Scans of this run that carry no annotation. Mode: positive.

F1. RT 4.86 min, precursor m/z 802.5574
784.5772 : 999
184.0722 : 403

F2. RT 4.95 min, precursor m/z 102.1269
102.1286 : 999
60.0839 : 257
60.0469 : 973

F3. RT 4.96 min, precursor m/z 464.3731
446.3654 : 131
423.4110 : 201
423.3831 : 999
419.3084 : 348
404.3458 : 62
403.3658 : 41
139.0732 : 49
88.1119 : 68
74.0980 : 562

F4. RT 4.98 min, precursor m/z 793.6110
793.6062 : 999
735.5631 : 42
733.5108 : 18
716.5169 : 44
676.4593 : 10
483.2534 : 36
457.2329 : 12
298.2609 : 23
184.0737 : 95

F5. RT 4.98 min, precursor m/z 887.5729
887.5637 : 999
870.5736 : 28
870.5311 : 250
852.5498 : 45
825.4705 : 16
698.5264 : 28
627.5599 : 14
388.2968 : 392
387.2891 : 328
386.2782 : 293
385.2748 : 299
184.0732 : 14
88.1157 : 17

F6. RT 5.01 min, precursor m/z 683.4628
683.4661 : 999
624.5140 : 53
624.4822 : 70
623.4791 : 9
623.3164 : 136
622.4963 : 9
607.4269 : 17
511.2016 : 55
500.4997 : 47
500.4726 : 39
495.4010 : 31
494.3767 : 47
59.0624 : 64

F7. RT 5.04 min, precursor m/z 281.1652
281.1630 : 269
207.0907 : 198
206.0861 : 94
205.0843 : 37
151.0275 : 999
150.0258 : 859
149.0218 : 588
123.0339 : 42

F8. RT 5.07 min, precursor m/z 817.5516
817.5497 : 999
800.5246 : 91
800.4698 : 12
799.5852 : 20
757.5345 : 36
744.4617 : 184
713.4849 : 32
697.5191 : 13
688.3954 : 380
632.3297 : 78
576.2660 : 19
526.2918 : 81
503.2844 : 12
470.2271 : 61
364.1836 : 42
219.1732 : 137
184.0732 : 23
163.1089 : 41

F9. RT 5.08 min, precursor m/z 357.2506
357.2501 : 999
348.2457 : 149
348.2242 : 43
340.3564 : 900
239.1365 : 46
236.2397 : 36
162.9505 : 190
125.0970 : 35

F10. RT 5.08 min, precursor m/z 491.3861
491.3835 : 999
474.2765 : 145
101.1054 : 67
100.1075 : 47
59.0598 : 254

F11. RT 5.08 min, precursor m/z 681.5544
664.4689 : 30
639.3185 : 55
622.4819 : 999
621.3130 : 426
565.2554 : 46
509.1986 : 41
509.1727 : 81
498.4817 : 667
468.4703 : 86
186.0751 : 117
185.0768 : 151
184.0712 : 242

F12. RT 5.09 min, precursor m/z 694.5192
694.5209 : 999
692.3026 : 11
664.9703 : 48
654.4182 : 23
654.3917 : 8
610.3809 : 13
579.5389 : 184
492.4763 : 58
474.4669 : 50
448.7791 : 10
419.2548 : 6
414.2586 : 6
407.2547 : 7
346.0048 : 6
280.2607 : 12
185.0791 : 7
184.0737 : 44

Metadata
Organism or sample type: Homo sapiens
Method: positive mode QTOF lipidomics
Medium: delipidated serum DMEM
Strain: HuH-7 Lok
Genotype: GCKR P446L overexpression
Treatment: oleic acid 200 uM
Time: 24 h
Material: cultured hepatoma cells
Title: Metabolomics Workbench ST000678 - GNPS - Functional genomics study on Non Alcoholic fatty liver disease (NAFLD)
